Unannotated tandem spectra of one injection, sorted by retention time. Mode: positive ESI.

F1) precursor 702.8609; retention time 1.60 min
{226.9513, 100}  {250.1170, 94}  {441.2981, 73}  {273.0811, 59}  {442.3006, 37}  {273.1191, 36}  {158.9642, 34}  {175.0342, 30}  {244.1292, 28}  {264.1315, 26}  {478.1892, 25}  {441.2370, 23}  {283.1028, 22}  {362.9292, 22}

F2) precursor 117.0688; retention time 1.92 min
{115.0532, 100}  {117.0716, 7}  {102.0477, 5}

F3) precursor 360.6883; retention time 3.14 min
{110.0702, 100}  {116.0695, 75}  {129.1012, 54}  {176.1178, 15}  {289.1595, 14}  {156.0769, 10}  {226.1194, 7}  {181.0969, 7}  {166.0598, 7}  {251.1500, 7}  {197.1284, 7}  {111.0728, 6}  {235.1165, 5}  {253.1298, 5}

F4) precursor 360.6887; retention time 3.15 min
{110.0701, 100}  {116.0696, 68}  {129.1012, 44}  {176.1178, 14}  {156.0762, 11}  {166.0618, 8}  {289.1594, 7}  {251.1513, 7}  {226.1195, 6}  {235.1187, 6}  {102.0529, 5}  {111.0730, 5}  {181.0960, 4}  {197.1305, 4}

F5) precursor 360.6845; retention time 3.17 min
{110.0701, 100}  {116.0694, 63}  {129.1015, 50}  {176.1177, 11}  {289.1592, 9}  {156.0763, 9}  {166.0609, 8}  {251.1508, 8}  {235.1178, 7}  {111.0733, 7}  {223.1552, 6}  {226.1198, 6}  {244.1293, 6}  {130.1043, 5}

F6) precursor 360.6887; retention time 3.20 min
{110.0703, 100}  {116.0694, 69}  {129.1013, 47}  {176.1182, 10}  {156.0765, 9}  {166.0605, 9}  {289.1589, 8}  {251.1503, 7}  {235.1194, 6}  {226.1189, 6}  {223.1567, 5}  {111.0734, 5}  {139.0492, 5}  {244.1292, 5}

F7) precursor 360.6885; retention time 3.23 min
{116.0694, 100}  {360.6882, 66}  {110.0703, 58}  {129.1014, 35}  {289.1582, 20}  {176.1187, 10}  {251.1502, 9}  {253.1306, 7}  {303.1555, 7}  {156.0763, 6}  {166.0618, 6}  {227.0667, 6}  {117.0735, 6}  {235.1200, 6}

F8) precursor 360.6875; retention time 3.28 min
{116.0695, 100}  {360.6876, 75}  {110.0699, 55}  {129.1016, 35}  {289.1581, 20}  {251.1495, 10}  {181.0971, 10}  {305.1719, 8}  {303.1558, 7}  {156.0765, 7}  {253.1287, 7}  {235.1183, 6}  {166.0603, 6}  {226.1183, 6}

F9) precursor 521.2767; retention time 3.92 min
{314.1708, 100}  {315.1740, 14}  {217.1181, 12}  {211.1439, 7}  {183.1491, 4}  {308.1969, 3}

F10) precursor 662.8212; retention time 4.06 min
{662.8227, 100}  {243.1335, 86}  {245.1156, 49}  {244.1299, 47}  {116.0686, 39}  {417.2288, 36}  {547.7758, 36}  {419.1956, 33}  {417.1746, 29}  {455.2126, 28}  {232.1081, 26}  {230.1139, 26}  {197.1276, 24}  {203.1030, 24}

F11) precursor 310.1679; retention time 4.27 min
{244.1656, 100}  {104.0515, 87}  {147.1121, 31}  {217.1336, 26}  {129.1013, 19}  {120.0797, 16}  {130.0855, 13}  {226.1548, 12}  {245.1685, 12}  {245.1287, 12}  {245.1492, 8}  {286.1661, 5}  {105.0545, 4}  {106.0476, 4}

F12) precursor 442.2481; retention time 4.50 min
{217.1186, 100}  {344.1820, 30}  {427.3035, 13}  {197.1285, 13}  {213.0879, 11}  {218.1218, 10}  {215.1388, 9}  {169.1331, 6}  {345.1844, 6}  {199.1076, 6}  {230.1135, 5}  {229.1555, 5}  {185.0923, 4}  {247.1278, 4}

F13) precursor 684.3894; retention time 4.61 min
{183.1492, 100}  {681.3921, 96}  {230.1137, 89}  {211.1436, 72}  {212.1029, 72}  {682.3825, 71}  {325.1858, 51}  {357.2138, 47}  {358.1971, 37}  {314.1712, 34}  {243.1329, 29}  {147.0764, 28}  {422.2413, 20}  {308.1600, 19}

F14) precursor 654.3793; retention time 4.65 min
{654.3809, 100}  {211.1442, 44}  {183.1491, 43}  {330.2021, 39}  {325.1868, 37}  {212.1027, 35}  {244.1297, 27}  {422.2393, 16}  {314.1706, 15}  {556.2733, 13}  {541.2978, 13}  {535.3239, 10}  {309.1568, 9}  {444.2443, 8}

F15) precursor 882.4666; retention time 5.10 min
{544.2798, 100}  {882.4683, 56}  {545.2822, 24}  {339.2028, 22}  {278.1503, 15}  {296.1607, 14}  {322.1766, 13}  {326.2073, 12}  {864.4588, 11}  {226.1187, 10}  {447.2271, 10}  {395.2291, 10}  {208.1087, 9}  {391.2340, 9}

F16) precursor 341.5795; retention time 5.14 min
{229.1545, 100}  {214.1298, 26}  {142.0969, 26}  {278.1552, 12}  {156.0948, 12}  {230.1579, 9}  {311.1825, 8}  {120.0797, 6}  {197.1036, 6}  {169.1082, 5}  {112.0858, 5}  {183.1490, 5}  {157.1080, 4}  {116.0698, 3}

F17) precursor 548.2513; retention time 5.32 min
{326.2075, 100}  {229.1548, 51}  {200.1396, 15}  {183.1484, 7}  {211.1446, 6}  {116.0692, 5}  {129.1010, 4}  {325.1874, 4}  {126.0537, 3}  {247.1107, 3}  {244.1288, 3}  {228.1347, 3}  {195.1139, 3}  {120.0801, 3}

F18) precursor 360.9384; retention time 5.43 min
{360.9378, 100}  {354.9343, 28}  {355.2673, 20}  {129.1015, 9}  {349.2591, 6}  {335.2482, 4}  {285.8745, 4}  {279.8648, 3}  {229.1543, 2}  {97.1001, 2}  {355.9350, 2}  {280.1985, 2}  {326.7352, 1}  {286.2083, 1}

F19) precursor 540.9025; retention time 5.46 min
{540.9028, 100}  {538.3595, 12}  {211.1443, 11}  {116.0695, 10}  {425.2745, 8}  {310.2118, 7}  {215.1391, 7}  {229.1551, 6}  {183.1492, 6}  {361.2739, 5}  {360.9388, 5}  {326.2080, 5}  {539.3620, 4}  {129.1017, 4}

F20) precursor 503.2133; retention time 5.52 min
{229.0972, 100}  {184.0757, 47}  {230.1004, 12}  {183.0915, 12}  {130.0642, 8}  {188.0707, 6}  {185.0788, 6}  {503.2129, 5}  {257.0922, 4}  {283.1444, 4}  {159.0920, 3}  {328.1654, 3}  {199.1076, 3}  {146.0595, 3}

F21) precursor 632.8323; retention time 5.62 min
{244.1290, 100}  {609.3400, 16}  {245.1317, 14}  {229.1545, 13}  {147.0755, 12}  {360.1922, 12}  {365.2180, 11}  {326.2078, 9}  {337.2224, 8}  {610.3430, 5}  {230.1132, 5}  {227.1026, 4}  {629.3682, 4}  {632.8362, 4}

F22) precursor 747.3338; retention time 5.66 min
{533.9084, 100}  {229.1552, 75}  {534.4097, 49}  {360.1919, 40}  {129.1014, 40}  {326.2069, 33}  {244.1294, 27}  {747.3394, 21}  {244.1657, 21}  {534.9138, 20}  {217.1329, 20}  {547.9116, 18}  {183.1487, 17}  {116.0701, 15}

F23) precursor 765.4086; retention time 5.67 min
{555.3134, 100}  {533.9082, 98}  {534.4100, 78}  {547.9132, 43}  {548.4121, 33}  {229.1548, 29}  {556.3188, 29}  {129.1017, 28}  {326.2068, 27}  {183.1499, 22}  {553.9098, 21}  {308.1974, 20}  {534.9075, 20}  {554.4130, 20}

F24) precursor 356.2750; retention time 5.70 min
{356.2745, 100}  {350.2709, 23}  {129.1014, 14}  {350.9367, 8}  {276.2048, 6}  {344.9300, 3}  {257.1971, 3}  {336.2554, 2}  {243.1704, 2}  {97.0997, 2}  {351.2700, 2}  {321.2445, 2}  {186.1234, 1}  {345.2629, 1}

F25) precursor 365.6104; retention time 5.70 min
{359.9395, 100}  {129.1015, 56}  {360.2730, 35}  {353.9311, 25}  {335.2472, 23}  {285.8741, 19}  {354.2646, 16}  {279.8649, 16}  {363.9396, 9}  {97.0998, 9}  {326.7346, 8}  {280.1993, 8}  {335.7495, 6}  {95.0841, 6}

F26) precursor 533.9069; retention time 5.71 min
{533.9078, 100}  {229.1546, 30}  {129.1014, 10}  {530.2969, 9}  {155.0811, 7}  {302.1499, 4}  {230.1579, 4}  {525.3983, 3}  {524.9033, 3}  {531.2999, 3}  {385.2918, 3}  {127.0857, 2}  {365.9438, 2}  {257.1970, 2}

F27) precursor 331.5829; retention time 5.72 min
{170.0813, 100}  {128.0700, 66}  {188.0918, 40}  {110.0591, 11}  {146.0806, 11}  {111.0432, 9}  {171.0843, 7}  {129.0726, 4}  {100.0750, 3}  {189.0955, 2}  {144.0804, 2}  {102.0534, 2}

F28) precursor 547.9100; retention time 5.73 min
{547.9111, 100}  {129.1014, 5}  {399.2957, 4}  {539.4020, 3}  {538.9050, 3}  {427.8077, 2}  {539.9028, 2}  {365.9443, 2}  {533.9101, 2}  {399.7980, 2}  {326.2078, 2}  {351.2031, 1}  {390.7822, 1}  {283.1115, 1}

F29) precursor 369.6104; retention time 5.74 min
{365.9442, 100}  {366.2784, 76}  {359.9398, 31}  {360.2743, 23}  {129.1013, 21}  {285.8746, 8}  {335.2479, 6}  {354.2653, 6}  {363.9389, 6}  {353.9312, 6}  {279.8645, 5}  {335.7500, 4}  {286.2089, 3}  {280.1989, 3}

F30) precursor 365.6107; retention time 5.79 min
{359.9393, 100}  {129.1014, 45}  {360.2727, 35}  {353.9312, 25}  {335.2469, 19}  {285.8739, 19}  {354.2651, 15}  {279.8641, 13}  {97.0998, 9}  {280.1989, 7}  {340.9190, 7}  {335.7488, 7}  {326.7342, 6}  {286.2075, 5}

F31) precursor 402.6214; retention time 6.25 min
{399.2838, 100}  {398.9490, 70}  {393.2799, 20}  {396.9513, 19}  {392.9451, 17}  {129.1017, 15}  {399.9521, 11}  {365.9438, 9}  {397.2845, 8}  {156.1020, 5}  {318.8778, 5}  {390.7647, 5}  {322.8849, 5}  {359.9406, 4}

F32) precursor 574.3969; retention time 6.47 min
{129.1015, 100}  {324.1705, 68}  {144.0804, 52}  {247.1443, 50}  {156.1010, 38}  {128.1062, 30}  {136.0748, 25}  {325.1732, 24}  {410.2069, 23}  {161.1073, 19}  {248.1466, 16}  {130.1045, 16}  {326.2065, 16}  {570.3084, 16}

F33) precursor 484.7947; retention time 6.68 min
{297.1865, 100}  {345.7127, 81}  {132.1010, 77}  {297.6881, 31}  {346.2145, 30}  {397.2442, 28}  {473.2750, 25}  {298.1782, 15}  {120.0799, 14}  {279.1703, 13}  {342.1810, 12}  {376.2233, 10}  {484.7943, 10}  {419.2475, 9}

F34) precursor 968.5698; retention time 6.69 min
{473.2755, 100}  {474.2787, 28}  {397.2441, 25}  {496.3129, 23}  {968.5715, 22}  {298.1760, 16}  {376.2231, 7}  {497.3159, 6}  {197.1283, 6}  {398.2471, 5}  {296.1962, 5}  {199.1078, 4}  {369.2489, 4}  {572.3433, 4}

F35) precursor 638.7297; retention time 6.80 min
{440.2507, 100}  {638.7297, 96}  {326.2077, 68}  {229.1536, 60}  {362.2799, 40}  {241.1908, 37}  {360.1895, 35}  {441.2529, 32}  {412.1526, 25}  {384.2626, 20}  {212.1035, 18}  {327.2148, 15}  {363.2806, 14}  {281.1011, 12}

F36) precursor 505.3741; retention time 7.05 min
{100.1109, 100}  {368.2909, 28}  {241.1908, 13}  {265.1909, 12}  {101.1143, 8}  {369.2938, 6}  {213.1956, 6}  {326.2072, 5}  {229.1556, 4}  {281.1479, 3}  {128.1063, 3}

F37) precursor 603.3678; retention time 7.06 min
{415.7618, 100}  {473.2748, 88}  {464.2876, 39}  {416.2622, 29}  {132.0999, 26}  {474.2790, 20}  {464.7907, 17}  {521.3096, 16}  {229.1532, 12}  {376.2218, 12}  {325.1861, 12}  {317.7003, 12}  {217.1340, 11}  {603.3670, 11}

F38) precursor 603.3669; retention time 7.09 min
{415.7608, 100}  {473.2736, 96}  {132.1009, 62}  {116.0693, 60}  {474.2771, 59}  {212.1034, 50}  {245.1280, 45}  {211.1464, 44}  {376.2235, 43}  {229.1543, 42}  {325.1863, 40}  {183.1493, 39}  {422.2400, 39}  {416.7662, 38}

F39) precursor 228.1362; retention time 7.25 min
{184.0629, 100}  {212.0587, 60}  {181.0991, 13}  {166.0520, 11}  {213.0620, 10}  {156.0666, 9}  {155.0609, 7}  {113.9614, 6}  {179.0611, 6}  {151.0297, 6}  {185.0664, 6}  {139.0416, 5}  {167.0616, 5}  {172.0747, 4}

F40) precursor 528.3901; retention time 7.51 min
{100.1107, 100}  {368.2904, 46}  {288.2070, 15}  {241.1908, 10}  {369.2934, 8}  {213.1962, 6}  {101.1141, 6}  {128.1062, 2}  {289.2101, 2}

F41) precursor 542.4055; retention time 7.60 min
{156.1013, 100}  {128.1061, 93}  {100.1107, 13}  {255.2065, 10}  {157.1048, 8}  {129.1094, 7}  {288.2069, 6}  {382.3060, 5}  {283.2013, 5}  {415.3066, 2}

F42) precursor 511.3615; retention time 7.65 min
{128.1061, 100}  {511.3619, 99}  {129.1091, 87}  {157.1054, 62}  {130.1117, 61}  {158.1079, 61}  {156.1004, 48}  {100.1104, 27}  {159.1100, 25}  {131.1146, 18}  {101.1142, 14}  {257.2120, 9}  {252.2068, 9}  {160.1133, 6}

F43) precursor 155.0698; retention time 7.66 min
{113.0461, 100}  {128.0590, 16}  {100.1130, 15}  {114.0008, 13}  {106.0701, 12}  {116.9727, 12}  {97.0468, 9}  {114.1366, 9}  {113.9631, 8}  {114.0763, 7}  {104.9042, 4}  {120.9659, 4}  {147.9832, 4}

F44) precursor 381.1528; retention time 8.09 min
{381.1530, 100}  {295.1151, 80}  {209.0785, 63}  {281.0999, 60}  {195.0625, 55}  {296.1206, 17}  {128.1061, 11}  {129.1018, 10}  {282.1011, 9}  {140.1432, 9}  {100.1101, 8}  {214.1818, 7}  {154.1603, 7}  {210.0793, 6}

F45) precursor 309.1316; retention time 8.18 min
{309.1304, 100}  {136.9733, 25}  {154.9861, 7}  {144.0826, 6}  {209.0787, 4}  {194.9911, 3}  {195.0907, 3}  {133.0744, 3}  {182.0277, 3}  {230.9119, 3}  {150.9649, 3}  {188.1219, 3}  {279.2214, 3}  {135.0329, 3}

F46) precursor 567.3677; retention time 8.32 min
{567.3676, 100}  {143.1175, 41}  {171.1124, 23}  {553.3705, 22}  {284.1977, 21}  {553.8726, 18}  {357.2138, 17}  {517.8366, 16}  {531.8533, 14}  {468.3174, 12}  {286.1755, 12}  {518.3389, 10}  {504.3427, 9}  {554.3798, 9}

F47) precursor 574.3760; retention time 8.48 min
{574.3771, 100}  {143.1170, 59}  {171.1131, 49}  {284.1974, 37}  {286.1765, 37}  {143.0801, 26}  {213.1600, 23}  {560.3766, 21}  {475.3264, 18}  {169.0973, 18}  {357.2125, 16}  {524.8496, 15}  {489.3242, 14}  {215.1396, 12}

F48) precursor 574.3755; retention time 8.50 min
{574.3770, 100}  {171.1128, 41}  {143.1173, 40}  {284.1982, 28}  {286.1776, 22}  {560.3802, 19}  {475.3277, 16}  {517.8365, 12}  {489.3251, 11}  {560.8810, 11}  {357.2138, 10}  {185.1652, 10}  {454.3041, 10}  {213.1592, 9}

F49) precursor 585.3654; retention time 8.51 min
{143.1175, 100}  {171.1131, 61}  {585.3680, 33}  {500.3143, 28}  {284.1970, 19}  {500.8146, 18}  {549.8502, 16}  {501.3158, 11}  {144.1185, 9}  {185.1657, 8}  {100.1093, 7}  {303.1025, 7}  {213.1613, 6}  {443.7664, 6}

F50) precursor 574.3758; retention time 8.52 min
{574.3768, 100}  {171.1131, 27}  {143.1172, 25}  {560.3790, 22}  {284.1958, 21}  {286.1763, 16}  {524.8463, 12}  {560.8813, 10}  {517.8342, 10}  {489.3245, 9}  {525.3468, 9}  {357.2130, 9}  {213.1591, 9}  {475.3268, 8}

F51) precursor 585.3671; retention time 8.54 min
{585.3672, 100}  {143.1171, 45}  {171.1117, 37}  {500.3144, 25}  {500.8140, 18}  {284.1971, 16}  {549.8499, 9}  {574.3736, 8}  {285.2006, 8}  {143.0799, 6}  {550.3469, 5}  {303.0949, 5}  {213.1585, 5}  {100.1113, 4}

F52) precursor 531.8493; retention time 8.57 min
{531.8504, 100}  {517.8521, 35}  {213.1585, 30}  {185.1650, 26}  {215.1394, 26}  {286.1757, 24}  {482.3181, 24}  {282.2159, 21}  {199.1429, 19}  {357.2146, 18}  {468.3181, 17}  {482.8208, 17}  {143.0809, 17}  {433.7953, 16}

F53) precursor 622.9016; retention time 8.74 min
{169.0977, 100}  {268.1647, 81}  {143.0805, 62}  {324.2153, 60}  {141.1015, 55}  {622.9051, 49}  {286.1778, 47}  {494.3281, 46}  {215.1388, 40}  {310.2128, 35}  {538.3552, 32}  {124.0777, 32}  {537.8435, 31}  {213.1618, 29}

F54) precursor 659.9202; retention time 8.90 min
{338.2073, 100}  {239.1391, 85}  {451.2937, 48}  {310.2119, 42}  {168.1023, 41}  {286.1757, 31}  {357.2143, 23}  {215.1390, 22}  {140.1065, 21}  {339.2112, 18}  {452.2944, 14}  {564.3755, 14}  {240.1428, 13}  {555.3498, 12}

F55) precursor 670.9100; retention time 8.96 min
{239.1384, 100}  {338.2068, 76}  {670.9114, 62}  {168.1022, 54}  {451.2916, 41}  {140.1061, 34}  {310.2128, 33}  {215.1394, 26}  {357.2124, 22}  {478.2646, 22}  {339.2100, 21}  {473.2754, 20}  {286.1767, 17}  {240.1416, 15}

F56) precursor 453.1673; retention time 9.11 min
{453.1666, 100}  {129.1032, 13}  {175.0332, 10}  {100.0748, 10}  {107.9667, 10}  {244.9967, 9}  {171.0906, 9}  {449.9766, 9}  {252.1332, 9}  {233.8900, 9}  {153.0671, 8}  {262.1638, 8}  {366.0885, 8}  {113.0689, 8}

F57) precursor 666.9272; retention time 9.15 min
{338.2075, 100}  {239.1393, 92}  {451.2916, 50}  {168.1024, 43}  {286.1763, 35}  {310.2115, 34}  {357.2139, 24}  {215.1393, 20}  {140.1065, 16}  {339.2101, 15}  {240.1422, 13}  {452.2950, 12}  {564.3738, 11}  {569.3630, 10}

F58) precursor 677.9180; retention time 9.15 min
{239.1393, 100}  {338.2074, 86}  {168.1018, 65}  {437.1945, 51}  {451.2905, 43}  {677.9154, 37}  {286.1764, 28}  {310.2125, 27}  {339.2123, 22}  {215.1397, 22}  {140.1075, 19}  {240.1417, 18}  {558.8523, 12}  {438.2003, 10}

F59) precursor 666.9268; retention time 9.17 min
{338.2072, 100}  {239.1391, 93}  {451.2915, 59}  {168.1019, 58}  {286.1766, 31}  {310.2111, 31}  {357.2131, 25}  {215.1390, 24}  {339.2100, 22}  {564.3752, 20}  {140.1061, 15}  {569.3673, 13}  {452.2943, 11}  {240.1419, 11}

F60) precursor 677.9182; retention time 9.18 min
{239.1390, 100}  {338.2076, 98}  {168.1021, 60}  {451.2918, 55}  {437.1929, 45}  {677.9153, 44}  {310.2135, 43}  {215.1389, 35}  {286.1798, 35}  {140.1078, 25}  {478.2656, 21}  {339.2110, 20}  {452.2952, 15}  {438.1967, 14}

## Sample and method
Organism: Photorhabdus or Xenorhabdus
Acquired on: impact
Preparation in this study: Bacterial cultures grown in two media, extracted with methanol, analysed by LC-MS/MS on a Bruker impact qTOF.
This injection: material: bacterial culture extract; method: Bruker impact qTOF LC-MS/MS; extract: methanol
Data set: PhotoXeno Thai screen
